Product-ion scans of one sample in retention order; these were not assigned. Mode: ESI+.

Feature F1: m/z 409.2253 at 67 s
large [over 33%]: m/z 146.059; 188.070; 205.097
medium [8 to 33%]: m/z 118.065; 143.071; 144.081; 159.091; 189.074; 206.099
small [up to 8%]: m/z 132.080

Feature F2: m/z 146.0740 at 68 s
large [over 33%]: m/z 118.065; 144.080
medium [8 to 33%]: m/z 91.053; 115.057; 117.056; 119.068
small [up to 8%]: m/z 128.049; 129.050; 142.061; 142.877

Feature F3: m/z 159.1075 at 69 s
large [over 33%]: m/z 115.056; 117.058; 130.064; 132.080; 133.084; 142.066
medium [8 to 33%]: m/z 106.988; 111.052; 143.068; 157.075

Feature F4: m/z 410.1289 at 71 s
large [over 33%]: m/z 188.069; 205.097
medium [8 to 33%]: m/z 118.065; 139.039; 144.082; 146.061; 155.013; 206.099; 272.059; 303.033

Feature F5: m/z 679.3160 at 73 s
large [over 33%]: m/z 337.107; 365.134; 366.137
medium [8 to 33%]: m/z 188.083; 241.976; 338.100; 369.110; 675.635
small [up to 8%]: m/z 149.062; 205.099

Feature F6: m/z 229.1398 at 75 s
large [over 33%]: m/z 116.070; 183.111
medium [8 to 33%]: m/z 105.939; 118.086; 149.060; 163.941; 178.826; 185.166; 213.058; 227.172

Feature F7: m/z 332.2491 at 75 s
large [over 33%]: m/z 105.034; 149.059
medium [8 to 33%]: m/z 142.063; 150.062; 170.061; 227.175; 317.109
small [up to 8%]: m/z 111.044; 199.182; 203.960

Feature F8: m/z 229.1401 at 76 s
large [over 33%]: m/z 116.070; 118.086; 183.112
medium [8 to 33%]: m/z 184.115
small [up to 8%]: m/z 105.033; 119.086; 123.045; 138.096; 149.058; 155.119

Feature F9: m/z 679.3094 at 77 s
large [over 33%]: m/z 337.104; 365.134
medium [8 to 33%]: m/z 338.104; 366.140; 367.141
small [up to 8%]: m/z 110.072; 256.763; 291.088; 481.493; 674.204

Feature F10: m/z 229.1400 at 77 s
large [over 33%]: m/z 118.086; 183.112
medium [8 to 33%]: m/z 116.071; 184.115; 211.105
small [up to 8%]: m/z 105.034; 119.088; 138.091; 149.058; 155.119

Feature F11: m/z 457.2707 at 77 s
large [over 33%]: m/z 229.116
medium [8 to 33%]: m/z 141.115; 175.076; 183.110; 230.121; 379.088
small [up to 8%]: m/z 118.085; 120.079; 155.092; 230.154

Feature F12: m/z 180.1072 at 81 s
large [over 33%]: m/z 143.106; 171.086
medium [8 to 33%]: m/z 109.046; 123.032; 129.023; 141.959; 144.109; 145.017; 172.087; 178.130

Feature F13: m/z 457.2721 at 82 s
large [over 33%]: m/z 229.117
medium [8 to 33%]: m/z 183.111; 184.123; 211.104; 229.164; 230.118; 251.107; 292.087; 315.044
small [up to 8%]: m/z 118.083

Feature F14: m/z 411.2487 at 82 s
large [over 33%]: m/z 183.098
medium [8 to 33%]: m/z 118.044; 184.105; 216.099; 237.074; 249.065; 251.009; 251.099; 282.135; 287.268

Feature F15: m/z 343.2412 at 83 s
large [over 33%]: m/z 163.075; 183.099
medium [8 to 33%]: m/z 105.033; 184.103
small [up to 8%]: m/z 136.078; 164.078; 165.083; 185.104; 202.124; 328.031

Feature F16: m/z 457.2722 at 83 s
large [over 33%]: m/z 229.117
medium [8 to 33%]: m/z 118.086; 123.063; 183.113; 211.110; 227.091; 229.157; 230.121; 230.151; 427.740

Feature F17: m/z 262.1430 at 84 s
large [over 33%]: m/z 132.101; 159.090; 245.090
medium [8 to 33%]: m/z 132.080; 133.107; 143.107; 171.085; 180.090; 198.113; 244.116

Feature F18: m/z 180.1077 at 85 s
large [over 33%]: m/z 108.940; 125.097; 136.096; 139.969; 141.960; 143.106; 145.120; 159.967; 165.088; 171.084

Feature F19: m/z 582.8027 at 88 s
large [over 33%]: m/z 183.114; 211.112; 225.108; 267.112; 295.123; 366.139; 383.658; 433.673; 465.175; 496.597

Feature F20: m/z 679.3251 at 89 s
large [over 33%]: m/z 337.105; 365.134
medium [8 to 33%]: m/z 338.109; 366.135; 367.132; 676.948
small [up to 8%]: m/z 122.044; 214.078; 310.950; 577.183

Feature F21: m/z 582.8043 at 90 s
large [over 33%]: m/z 110.070; 115.054; 156.077; 337.107; 365.130; 368.158; 383.094; 395.886; 474.672; 536.893

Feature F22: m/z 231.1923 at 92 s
large [over 33%]: m/z 116.071; 132.101
medium [8 to 33%]: m/z 97.992; 133.103; 175.112; 179.008; 185.160; 188.119; 197.009; 229.150

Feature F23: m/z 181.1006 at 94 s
large [over 33%]: m/z 97.968; 111.084; 123.050; 128.029; 130.950; 141.957; 155.082; 174.062; 179.066
medium [8 to 33%]: m/z 101.059

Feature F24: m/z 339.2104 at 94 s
large [over 33%]: m/z 181.083; 337.105
small [up to 8%]: m/z 106.990; 156.079; 163.076; 173.087; 182.091; 184.102; 187.077; 310.666

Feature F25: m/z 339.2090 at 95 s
large [over 33%]: m/z 337.105
medium [8 to 33%]: m/z 181.084; 182.084
small [up to 8%]: m/z 145.043; 156.880; 177.105; 183.100; 216.087; 216.131; 337.031

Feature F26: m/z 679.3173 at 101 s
large [over 33%]: m/z 337.103; 365.135
medium [8 to 33%]: m/z 171.118; 285.018; 338.110; 366.138
small [up to 8%]: m/z 230.033; 334.211; 341.051; 673.625

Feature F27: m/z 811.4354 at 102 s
large [over 33%]: m/z 110.071
medium [8 to 33%]: m/z 138.061; 171.078; 239.114; 267.107; 280.127; 396.143; 508.973; 610.270; 811.446

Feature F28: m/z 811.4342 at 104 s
large [over 33%]: m/z 110.070; 167.090; 183.114; 239.113; 240.117; 267.109
medium [8 to 33%]: m/z 171.074; 211.114; 249.098; 262.131

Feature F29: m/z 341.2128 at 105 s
large [over 33%]: m/z 105.034; 163.076
medium [8 to 33%]: m/z 110.070; 156.076; 158.122; 164.076; 229.006; 339.107
small [up to 8%]: m/z 135.112; 211.054

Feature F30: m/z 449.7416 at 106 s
large [over 33%]: m/z 106.050; 110.073; 183.111; 184.114; 397.179; 431.686; 440.694; 441.192
medium [8 to 33%]: m/z 414.168; 447.161

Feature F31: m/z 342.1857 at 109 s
large [over 33%]: m/z 163.075
medium [8 to 33%]: m/z 105.034; 110.070; 156.078; 164.075; 183.117; 324.137; 324.681; 333.145; 342.188

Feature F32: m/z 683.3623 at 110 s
large [over 33%]: m/z 110.071; 365.133; 366.140; 367.144
medium [8 to 33%]: m/z 167.089; 183.113; 203.086; 211.118; 337.107; 338.108

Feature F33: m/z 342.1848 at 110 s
large [over 33%]: m/z 105.033; 163.076
medium [8 to 33%]: m/z 106.037; 110.070; 156.076; 164.075; 211.101; 237.106; 285.120; 340.165

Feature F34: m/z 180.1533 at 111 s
large [over 33%]: m/z 95.971; 120.079; 121.974; 125.062; 129.102; 133.029; 138.042; 141.957; 159.971; 165.090

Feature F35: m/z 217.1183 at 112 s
large [over 33%]: m/z 144.081
medium [8 to 33%]: m/z 120.081; 132.078; 145.082
small [up to 8%]: m/z 117.069; 125.097; 127.050; 143.073; 188.071; 197.016

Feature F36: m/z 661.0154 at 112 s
large [over 33%]: m/z 110.071; 300.136; 365.139; 383.172; 387.150; 392.161; 411.161; 448.228; 559.983; 655.283

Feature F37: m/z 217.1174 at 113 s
large [over 33%]: m/z 144.081
medium [8 to 33%]: m/z 145.085; 171.088
small [up to 8%]: m/z 103.052; 115.053; 120.082; 130.091; 143.075; 156.073; 184.108

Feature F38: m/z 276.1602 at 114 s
large [over 33%]: m/z 188.069; 205.096
medium [8 to 33%]: m/z 130.070; 131.052; 149.094; 169.082; 180.102; 203.035; 232.102; 258.163

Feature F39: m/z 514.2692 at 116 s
large [over 33%]: m/z 148.059; 235.092; 505.214; 505.711
medium [8 to 33%]: m/z 110.071; 130.051; 183.113; 409.169; 440.697; 506.213

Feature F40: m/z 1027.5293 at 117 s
large [over 33%]: m/z 110.071; 239.114; 508.251
medium [8 to 33%]: m/z 211.117; 267.110; 377.158; 381.176; 464.232; 518.236; 536.246

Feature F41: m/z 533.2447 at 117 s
large [over 33%]: m/z 337.104
medium [8 to 33%]: m/z 129.110; 198.096; 221.102; 365.146; 424.697; 464.169; 475.183; 529.647; 530.948

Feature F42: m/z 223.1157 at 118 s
large [over 33%]: m/z 123.083; 141.958; 143.108; 149.093; 160.989; 163.117; 197.104; 205.086; 207.048; 208.138

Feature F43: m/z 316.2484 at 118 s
large [over 33%]: m/z 149.059
medium [8 to 33%]: m/z 105.034; 150.063; 192.111; 199.180; 203.139; 238.125; 306.081; 306.693
small [up to 8%]: m/z 103.093

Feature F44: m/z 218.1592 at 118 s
large [over 33%]: m/z 183.101
medium [8 to 33%]: m/z 122.077; 123.080; 144.084; 165.088; 179.002; 179.068; 184.104; 185.117; 197.110

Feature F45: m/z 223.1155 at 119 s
large [over 33%]: m/z 97.972; 105.037; 115.056; 131.093; 133.058; 147.115; 158.110; 177.089; 190.116; 207.032

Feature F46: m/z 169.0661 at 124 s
large [over 33%]: m/z 109.028; 141.054
medium [8 to 33%]: m/z 93.035; 107.084; 111.007; 125.059; 126.031; 151.037; 153.097
small [up to 8%]: m/z 140.042

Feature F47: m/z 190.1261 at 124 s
large [over 33%]: m/z 144.102
medium [8 to 33%]: m/z 112.050; 113.965; 115.058; 118.085; 121.973; 143.968; 145.104
small [up to 8%]: m/z 118.103; 147.042

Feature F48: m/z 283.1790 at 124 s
large [over 33%]: m/z 120.079; 132.046; 156.073; 169.134; 239.052; 242.087; 265.140; 265.252; 279.164; 281.139

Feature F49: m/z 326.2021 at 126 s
large [over 33%]: m/z 280.165
medium [8 to 33%]: m/z 109.077; 129.104; 163.081; 253.023; 265.153; 267.062; 281.171; 285.278; 303.295

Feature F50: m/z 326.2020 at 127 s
large [over 33%]: m/z 280.164
medium [8 to 33%]: m/z 96.995; 110.071; 195.088; 251.092; 265.151; 281.176; 285.275; 298.183; 319.858

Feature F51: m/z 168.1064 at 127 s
large [over 33%]: m/z 149.117
medium [8 to 33%]: m/z 112.046; 117.092; 131.107
small [up to 8%]: m/z 132.061; 141.097; 147.031; 148.073; 150.122; 166.141

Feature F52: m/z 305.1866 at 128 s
large [over 33%]: m/z 137.059
medium [8 to 33%]: m/z 122.036; 138.064; 273.109; 303.085
small [up to 8%]: m/z 94.041; 120.074; 121.064; 213.093; 253.081

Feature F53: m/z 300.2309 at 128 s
large [over 33%]: m/z 137.060; 283.173
medium [8 to 33%]: m/z 94.040; 116.073; 133.087; 153.072; 157.134; 177.110; 239.150; 284.183

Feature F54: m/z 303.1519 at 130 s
large [over 33%]: m/z 137.059
medium [8 to 33%]: m/z 94.040; 122.036; 138.062; 152.063; 179.065
small [up to 8%]: m/z 139.065; 143.120; 273.109; 301.139

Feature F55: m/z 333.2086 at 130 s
large [over 33%]: m/z 149.060
medium [8 to 33%]: m/z 105.032; 129.102; 136.075; 137.058; 167.072; 173.126; 201.122; 315.131; 331.382

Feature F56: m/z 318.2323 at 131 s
large [over 33%]: m/z 159.113; 171.099
medium [8 to 33%]: m/z 149.058; 160.117; 187.107; 199.180; 231.171; 263.091; 281.103; 316.207

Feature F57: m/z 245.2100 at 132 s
large [over 33%]: m/z 109.062; 132.102; 199.176; 200.186; 205.046; 207.134; 228.113; 243.156
medium [8 to 33%]: m/z 168.091; 179.065

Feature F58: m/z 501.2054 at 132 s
large [over 33%]: m/z 120.066; 281.099; 283.146; 451.234; 467.491; 485.747; 489.928; 493.738; 493.986; 499.245

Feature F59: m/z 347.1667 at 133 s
large [over 33%]: m/z 185.080
medium [8 to 33%]: m/z 95.014; 110.037; 139.036; 153.057; 186.085; 187.106; 215.101; 229.114; 301.072

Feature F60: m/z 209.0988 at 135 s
large [over 33%]: m/z 105.033; 133.035; 149.058; 163.116; 171.077; 178.067; 180.078; 194.059; 195.112; 197.126

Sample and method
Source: Homo sapiens
Instrument: maXis
Preparation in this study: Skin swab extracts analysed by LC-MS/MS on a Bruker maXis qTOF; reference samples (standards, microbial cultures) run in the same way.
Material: skin swab
Project: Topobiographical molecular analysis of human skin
